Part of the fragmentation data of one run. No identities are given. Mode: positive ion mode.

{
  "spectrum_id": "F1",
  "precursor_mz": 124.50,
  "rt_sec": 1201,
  "x": [58.065,59.048,65.039,72.079,73.063,77.039,91.055,93.058,114.092,118.085,119.089,121.030,121.078,122.096],
  "intensity": [67,56,53,20,31,21,31,19,13,100,15,34,12,19]
}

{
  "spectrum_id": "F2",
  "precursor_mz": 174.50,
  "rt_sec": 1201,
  "x": [73.064,102.093,117.065,123.080,135.044,135.109,149.025,150.027,156.080,158.101,158.156,159.158,161.098,170.094],
  "intensity": [13,14,12,15,17,18,57,14,14,24,100,14,14,15]
}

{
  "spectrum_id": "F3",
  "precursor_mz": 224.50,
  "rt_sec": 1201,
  "x": [119.088,121.029,129.066,141.000,149.024,159.067,173.084,177.057,177.127,205.158,207.167,217.109,220.180,222.119],
  "intensity": [12,11,13,13,100,18,18,11,13,53,17,20,31,12]
}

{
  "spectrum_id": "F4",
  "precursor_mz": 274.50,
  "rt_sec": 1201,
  "x": [149.022,150.025,205.084,256.298],
  "intensity": [100,23,7,7]
}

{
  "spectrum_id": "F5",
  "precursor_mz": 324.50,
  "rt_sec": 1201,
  "x": [57.069,112.894,147.080,197.928,211.204,281.248,285.241,286.243,300.352,301.144,303.251,304.299,317.114,321.239],
  "intensity": [11,11,16,46,41,19,100,27,16,17,37,30,26,17]
}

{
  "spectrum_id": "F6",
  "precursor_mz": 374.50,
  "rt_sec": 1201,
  "x": [149.023,199.926,201.921,227.128,295.870,319.261,323.903,331.265,333.276,349.277,351.933,355.068,367.290,371.294],
  "intensity": [89,100,32,24,23,19,24,54,20,31,35,30,18,54]
}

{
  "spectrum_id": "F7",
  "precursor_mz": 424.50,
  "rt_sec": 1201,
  "x": [185.120,371.299,387.326,389.337,390.345,391.315,397.295,403.336,405.242,405.340,413.341,415.285,419.324,421.339],
  "intensity": [42,100,44,98,44,46,51,51,41,45,66,41,43,41]
}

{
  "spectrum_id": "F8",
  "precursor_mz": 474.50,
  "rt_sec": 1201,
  "x": [341.022,411.328,427.323,429.341,431.357,445.121,445.334,447.352,449.364,461.327,463.342,464.350,465.357,466.337],
  "intensity": [49,43,42,53,43,55,71,63,41,48,100,36,72,57]
}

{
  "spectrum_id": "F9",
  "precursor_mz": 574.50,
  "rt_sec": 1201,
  "x": [184.074,473.323,496.412,550.388,550.628,551.391,552.392,559.469,561.478,562.325,563.327,567.345,568.331,571.336],
  "intensity": [32,13,11,100,23,70,21,15,13,17,13,31,13,11]
}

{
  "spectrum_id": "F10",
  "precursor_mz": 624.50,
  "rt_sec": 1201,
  "x": [355.074,356.077,459.280,600.468,605.410,610.185,611.182,611.358,612.191,613.187,615.439,617.447,619.491,621.403],
  "intensity": [68,22,26,22,33,100,73,34,53,22,32,30,24,37]
}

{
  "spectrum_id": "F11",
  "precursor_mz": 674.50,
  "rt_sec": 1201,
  "x": [184.074,185.077,503.308,651.444,655.384,656.490,657.474,661.412,663.426,664.436,665.419,666.447,667.456,672.480],
  "intensity": [100,9,9,12,9,10,10,10,11,9,34,38,11,9]
}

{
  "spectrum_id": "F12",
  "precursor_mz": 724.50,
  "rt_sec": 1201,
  "x": [184.074,654.428,682.452,701.560,703.573,704.576,705.582,706.572,709.450,710.454,713.494,714.497,715.498,716.508],
  "intensity": [68,11,12,12,100,51,13,7,26,10,38,18,12,6]
}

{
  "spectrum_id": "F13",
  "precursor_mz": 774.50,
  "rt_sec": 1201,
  "x": [184.073,577.494,752.537,753.472,754.476,755.457,757.408,758.215,759.233,759.478,760.565,761.417,762.351,767.512],
  "intensity": [55,54,52,100,45,55,55,71,44,43,46,43,34,36]
}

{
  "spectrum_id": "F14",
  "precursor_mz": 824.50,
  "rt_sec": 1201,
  "x": [184.073,741.547,802.588,803.583,804.581,809.469,811.527,815.581,816.587,817.459,817.646,818.556,820.601,821.607],
  "intensity": [96,50,52,51,100,45,86,78,66,59,80,42,63,56]
}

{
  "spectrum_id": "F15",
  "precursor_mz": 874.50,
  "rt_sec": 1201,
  "x": [603.537,627.536,628.544,850.583,852.585,854.529,856.584,862.560,863.589,864.613,868.539,868.615,870.555,871.551],
  "intensity": [83,56,46,78,71,69,99,50,54,100,48,48,91,60]
}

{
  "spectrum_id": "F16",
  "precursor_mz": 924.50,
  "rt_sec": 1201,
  "x": [627.529,628.534,634.413,828.267,903.541,904.572,905.571,906.670,907.524,907.652,908.657,914.529,915.481,922.005],
  "intensity": [38,41,32,35,59,34,64,100,34,71,77,39,57,34]
}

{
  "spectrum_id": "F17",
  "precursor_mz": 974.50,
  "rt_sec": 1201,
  "x": [588.346,692.380,900.210,918.190,952.619,955.365,957.631,958.175,961.498,962.163,963.453,966.672,967.612,972.122],
  "intensity": [46,47,53,78,59,45,43,100,48,48,48,50,60,46]
}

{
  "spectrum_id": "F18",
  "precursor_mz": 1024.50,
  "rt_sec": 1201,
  "x": [588.335,713.490,1000.833,1006.645,1009.504,1012.598,1014.569,1016.468,1017.675,1019.687,1020.094,1020.784,1021.619,1022.588],
  "intensity": [67,74,49,66,49,44,47,67,50,44,42,44,61,100]
}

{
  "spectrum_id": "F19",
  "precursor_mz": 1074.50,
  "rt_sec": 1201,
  "x": [588.341,741.539,964.466,1052.789,1053.659,1055.578,1057.571,1057.691,1061.721,1062.652,1065.719,1067.613,1069.626,1071.824],
  "intensity": [61,52,45,50,78,50,47,50,75,81,50,57,56,100]
}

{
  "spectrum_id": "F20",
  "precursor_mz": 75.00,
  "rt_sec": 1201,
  "x": [52.031,53.003,53.039,58.068,59.050,60.051,61.029,69.046,70.065,71.063,72.046,72.082],
  "intensity": [5,15,7,23,100,9,15,22,5,5,7,6]
}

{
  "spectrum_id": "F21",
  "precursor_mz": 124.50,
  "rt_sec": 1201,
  "x": [58.066,59.049,65.038,73.064,79.053,91.054,108.079,109.015,114.089,118.085,119.085,121.026,121.094,122.096],
  "intensity": [19,83,48,43,19,19,19,23,21,100,20,47,18,24]
}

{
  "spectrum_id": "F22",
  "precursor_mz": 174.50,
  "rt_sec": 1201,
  "x": [73.067,102.092,128.059,133.066,135.045,135.101,149.025,150.027,158.098,158.156,161.109,162.114,163.041,170.093],
  "intensity": [19,11,12,11,24,16,62,11,28,100,11,16,11,11]
}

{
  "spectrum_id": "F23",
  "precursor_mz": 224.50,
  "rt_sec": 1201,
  "x": [93.069,121.028,133.098,149.022,159.065,177.053,177.127,205.157,206.165,207.165,217.109,219.171,220.180,221.188],
  "intensity": [15,13,14,97,24,16,31,100,16,14,13,23,43,15]
}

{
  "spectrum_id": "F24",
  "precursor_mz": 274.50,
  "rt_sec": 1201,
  "x": [57.069,74.096,121.028,149.024,150.026,205.085,256.298],
  "intensity": [5,5,5,100,20,5,4]
}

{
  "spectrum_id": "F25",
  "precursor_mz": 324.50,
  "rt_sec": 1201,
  "x": [57.070,96.951,147.080,197.927,211.206,285.243,286.248,293.871,300.352,303.251,304.302,317.115,321.245,321.899],
  "intensity": [19,12,16,70,44,100,23,13,14,43,27,33,16,17]
}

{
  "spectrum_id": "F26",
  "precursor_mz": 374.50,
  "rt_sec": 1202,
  "x": [96.952,124.981,149.024,153.015,163.074,199.927,201.922,295.871,319.264,331.267,337.277,349.277,351.927,371.293],
  "intensity": [37,21,100,22,24,87,25,20,25,48,20,21,37,27]
}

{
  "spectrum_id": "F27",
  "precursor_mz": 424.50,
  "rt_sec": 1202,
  "x": [185.116,223.168,371.292,373.282,387.324,389.335,397.299,403.327,405.242,406.274,413.339,414.339,419.300,421.328],
  "intensity": [36,35,77,53,52,100,60,72,38,37,71,51,60,46]
}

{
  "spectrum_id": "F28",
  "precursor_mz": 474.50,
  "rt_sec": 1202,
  "x": [341.022,411.325,413.339,429.341,431.355,445.126,445.335,447.346,449.359,463.346,464.343,465.354,466.334,467.348],
  "intensity": [50,40,37,64,48,38,67,79,62,100,34,76,82,50]
}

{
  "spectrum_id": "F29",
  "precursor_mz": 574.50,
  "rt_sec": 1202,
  "x": [104.105,184.074,533.382,550.387,550.631,551.391,551.632,552.390,559.477,562.328,563.330,567.348,571.339,572.371],
  "intensity": [12,34,13,100,26,68,12,26,12,13,20,24,14,13]
}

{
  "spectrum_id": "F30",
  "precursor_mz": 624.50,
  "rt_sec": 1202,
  "x": [355.071,600.464,603.393,605.354,609.436,610.187,611.186,611.358,612.183,615.434,616.428,617.443,619.478,621.403],
  "intensity": [66,38,27,40,32,100,73,34,40,57,34,42,51,46]
}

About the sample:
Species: Homo sapiens
Acquired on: TripleTOF 5600+
Study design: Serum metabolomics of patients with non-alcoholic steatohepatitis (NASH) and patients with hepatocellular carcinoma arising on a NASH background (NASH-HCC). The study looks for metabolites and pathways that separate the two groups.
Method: SWATH positive mode
Clinical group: NASH with hepatocellular carcinoma
Material: serum
Dataset: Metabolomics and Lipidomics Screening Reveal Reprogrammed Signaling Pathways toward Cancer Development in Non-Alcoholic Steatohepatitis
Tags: NASH, HCC, Cancer, Metabolomics
